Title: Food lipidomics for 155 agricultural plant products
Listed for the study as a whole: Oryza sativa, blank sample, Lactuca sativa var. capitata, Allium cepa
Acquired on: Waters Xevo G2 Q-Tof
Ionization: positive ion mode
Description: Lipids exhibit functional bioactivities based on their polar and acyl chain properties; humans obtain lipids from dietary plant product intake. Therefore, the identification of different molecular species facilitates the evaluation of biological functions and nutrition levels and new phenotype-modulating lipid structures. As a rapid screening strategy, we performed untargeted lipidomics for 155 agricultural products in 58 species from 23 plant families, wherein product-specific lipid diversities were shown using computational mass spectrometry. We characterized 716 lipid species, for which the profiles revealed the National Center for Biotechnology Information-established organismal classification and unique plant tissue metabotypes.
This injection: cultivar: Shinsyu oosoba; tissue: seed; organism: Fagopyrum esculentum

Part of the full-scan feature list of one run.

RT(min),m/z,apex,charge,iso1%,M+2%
11.17,193.139,7.9e2,-,-,-
11.17,478.369,7.0e2,-,-,-
11.17,449.326,7.0e2,-,-,-
11.19,188.958,1.9e3,-,-,-
11.19,1106.020,9.5e2,-,-,-
11.19,969.884,8.4e2,-,-,-
11.19,1011.827,7.8e2,-,-,-
11.19,1018.926,7.1e2,-,-,-
11.19,199.176,6.4e2,-,-,-
11.20,1059.963,1.5e3,1,75,-
11.20,978.895,7.5e2,-,-,-
11.20,979.911,7.5e2,-,-,-
11.20,1033.974,7.0e2,-,-,-
11.20,969.842,6.6e2,-,-,-
11.22,1011.867,9.6e2,-,-,-
11.23,992.949,1.4e3,-,-,-
11.23,155.108,8.4e2,-,-,-
11.25,1017.961,1.5e3,-,-,-
11.25,1063.947,7.5e2,-,-,-
11.25,237.175,6.1e2,-,-,-
11.27,1105.000,1.8e3,-,-,-
11.27,874.766,7.9e2,-,-,-
11.27,716.517,7.6e2,1,59,-
11.29,1072.961,9.9e2,-,-,-
11.29,1107.012,9.0e2,-,-,-
11.29,193.150,7.3e2,-,-,-
11.31,1017.946,1.4e3,-,-,-
11.32,371.309,6.3e2,-,-,-
11.34,718.528,8.1e2,-,-,-
11.34,227.130,7.9e2,-,-,-
11.34,1028.947,7.4e2,-,-,-
11.35,129.103,1.4e3,-,-,-
11.35,171.144,8.6e2,-,-,-
11.35,205.087,7.7e2,-,-,-
11.35,195.122,7.3e2,-,-,-
11.35,1119.004,6.1e2,-,-,-
11.37,1040.952,1.0e3,-,-,-
11.37,151.097,8.8e2,-,-,-
11.37,1041.970,6.4e2,-,-,-
11.37,721.764,6.0e2,-,-,-
11.38,902.814,7.4e2,-,-,-
11.38,195.133,7.2e2,-,-,-
11.38,169.089,6.5e2,-,-,-
11.38,123.933,6.0e2,-,-,-
11.38,116.107,6.0e2,-,-,-
11.39,197.125,6.6e2,-,-,-
11.41,1055.965,1.5e3,1,74,44
11.41,190.959,1.1e3,-,-,-
11.41,157.088,7.1e2,-,-,-
11.41,327.083,6.1e2,-,-,-
11.42,1056.990,1.1e3,-,-,-
11.43,1019.895,1.5e3,-,-,-
11.43,169.085,1.3e3,-,-,-
11.43,1056.960,8.9e2,1,77,-
11.43,477.380,7.8e2,-,-,-
11.43,449.350,6.9e2,-,-,-
11.43,211.137,6.5e2,-,-,-
11.44,371.317,9.7e2,-,-,-
11.45,989.938,1.2e3,-,-,-
11.45,183.103,9.4e2,-,-,-
11.45,141.093,9.3e2,-,-,-
11.45,102.092,7.6e2,-,-,-
11.45,876.790,6.2e2,-,-,-
11.46,874.786,8.9e2,-,-,-
11.47,225.112,7.0e2,-,-,-
11.47,207.158,9.2e2,-,-,-
11.47,716.523,8.6e2,-,-,-
11.47,428.388,6.5e2,-,-,-
11.48,900.802,8.2e2,-,-,-
11.48,444.407,8.2e2,-,-,-
11.48,1017.986,9.0e2,-,-,-
11.49,229.145,6.1e2,-,-,-
11.49,193.146,1.2e3,-,-,-
11.49,413.263,7.4e2,-,-,-
11.49,156.112,6.3e2,-,-,-
11.50,255.159,6.1e2,-,-,-
11.50,188.959,1.5e3,-,-,-
11.50,103.112,1.5e3,-,-,-
11.50,213.153,8.1e2,-,-,-
11.50,183.100,7.8e2,-,-,-
11.50,166.956,6.9e2,-,-,-
11.51,1007.903,7.2e2,1,54,-
11.51,267.145,6.1e2,-,-,-
11.51,171.151,1.0e3,-,-,-
11.51,1043.934,9.3e2,-,-,-
11.51,420.325,1.6e3,-,-,-
11.51,226.179,7.9e2,-,-,-
11.51,433.338,6.6e2,-,-,-
11.51,199.097,6.6e2,-,-,-
11.51,125.096,6.4e2,-,-,-
11.52,251.185,1.7e3,-,-,-
11.53,1043.972,8.6e2,-,-,-
11.54,413.267,7.2e2,-,-,-
11.54,1008.896,6.3e2,-,-,-
11.54,399.351,1.1e3,-,-,-
11.54,237.174,9.4e2,-,-,-
11.54,1044.969,8.6e2,-,-,-
11.54,229.143,7.5e2,-,-,-
11.54,211.136,7.5e2,-,-,-
11.55,420.312,1.4e3,-,-,-
11.55,205.091,1.0e3,-,-,-
11.55,716.502,1.0e3,-,-,-
11.55,393.292,9.1e2,-,-,-
11.56,1007.887,9.9e2,-,-,-
11.56,1043.963,7.8e2,-,-,-
11.56,207.160,7.5e2,-,-,-
11.56,193.143,8.1e2,-,-,-
11.57,163.134,6.1e2,-,-,-
11.57,477.369,1.0e3,-,-,-
11.58,171.147,1.3e3,-,-,-
11.58,1043.948,9.6e2,-,-,-
11.58,449.337,8.4e2,-,-,-
11.58,399.345,1.4e3,-,-,-
11.58,195.140,5.9e2,-,-,-
11.59,900.801,7.0e2,-,-,-
11.59,155.107,7.8e2,-,-,-
11.60,151.096,1.0e3,-,-,-
11.60,255.163,6.2e2,-,-,-
11.60,129.106,9.5e2,-,-,-
11.60,114.093,7.8e2,-,-,-
11.61,902.822,1.1e3,-,-,-
11.61,1040.957,1.1e3,1,48,-
11.61,229.143,7.3e2,-,-,-
11.61,171.104,8.1e2,-,-,-
11.61,262.167,6.3e2,-,-,-
11.61,188.958,1.8e3,-,-,-
11.61,139.041,9.4e2,-,-,-
11.61,371.320,7.1e2,-,-,-
11.61,157.085,6.9e2,-,-,-
11.62,211.132,7.6e2,-,-,-
11.62,155.111,6.5e2,-,-,-
11.62,215.126,6.5e2,-,-,-
11.62,718.538,6.1e2,-,-,-
11.63,399.351,8.3e2,1,39,-
11.63,183.104,8.2e2,-,-,-
11.63,207.154,7.5e2,-,-,-
11.63,123.078,7.2e2,-,-,-
11.64,129.103,1.7e3,-,-,-
11.64,279.161,1.7e3,-,-,-
11.64,190.958,1.7e3,-,-,-
11.64,195.116,7.4e2,-,-,-
11.64,1004.925,6.6e2,-,-,-
11.65,157.095,1.0e3,-,-,-
11.65,371.314,8.6e2,-,-,-
11.65,428.378,7.8e2,-,-,-
11.65,227.125,1.1e3,-,-,-
11.65,187.129,6.4e2,-,-,-
11.66,429.240,6.2e2,-,-,-
11.66,255.161,6.0e2,-,-,-
11.66,420.323,1.4e3,-,-,-
11.66,193.144,1.1e3,-,-,-
11.66,716.537,7.5e2,-,-,-
11.66,167.107,6.1e2,-,-,-
11.67,338.339,7.9e2,-,-,-
11.67,260.150,6.4e2,-,-,-
11.67,139.050,9.0e2,-,-,-
11.67,413.255,7.6e2,-,-,-
11.67,718.535,6.8e2,-,-,-
11.67,134.116,6.1e2,-,-,-
11.68,171.149,1.2e3,-,-,-
11.68,151.102,8.3e2,-,-,-
11.68,449.332,7.5e2,-,-,-
11.68,157.084,6.5e2,-,-,-
11.68,279.156,1.8e3,-,-,-
11.68,169.087,1.1e3,-,-,-
11.69,876.799,9.8e2,-,-,-
11.69,229.142,9.0e2,-,-,-
11.70,183.101,1.1e3,-,-,-
11.70,517.289,7.1e2,-,-,-
11.70,195.125,6.6e2,-,-,-
11.71,149.018,1.8e3,-,-,-
11.71,115.074,8.1e2,-,-,-
11.71,116.109,7.0e2,-,-,-
11.72,1002.931,8.7e2,-,-,-
11.72,1017.948,8.8e2,-,-,-
11.73,229.148,8.7e2,-,-,-
11.73,211.127,8.4e2,-,-,-
11.74,188.960,1.6e3,-,-,-
11.74,876.811,6.4e2,-,-,-
11.75,420.318,1.8e3,-,-,-
11.75,392.276,1.3e3,-,-,-
11.75,155.109,6.3e2,-,-,-
11.75,436.344,9.1e2,-,-,-
11.75,902.810,6.1e2,-,-,-
11.76,211.135,7.9e2,-,-,-
11.76,444.410,6.1e2,-,-,-
11.76,716.519,7.2e2,-,-,-
11.77,239.129,6.4e2,-,-,-
11.77,195.119,9.6e2,-,-,-
11.77,1031.960,8.7e2,-,-,-
11.78,169.088,1.1e3,-,-,-
11.78,371.318,9.2e2,-,-,-
11.78,226.181,8.8e2,-,-,-
11.78,139.047,7.8e2,-,-,-
11.78,211.132,9.8e2,-,-,-
11.79,197.120,8.3e2,-,-,-
11.79,114.091,7.1e2,-,-,-
11.80,427.378,1.8e3,-,-,-
11.80,399.352,9.0e2,-,-,-
11.80,719.523,6.2e2,-,-,-
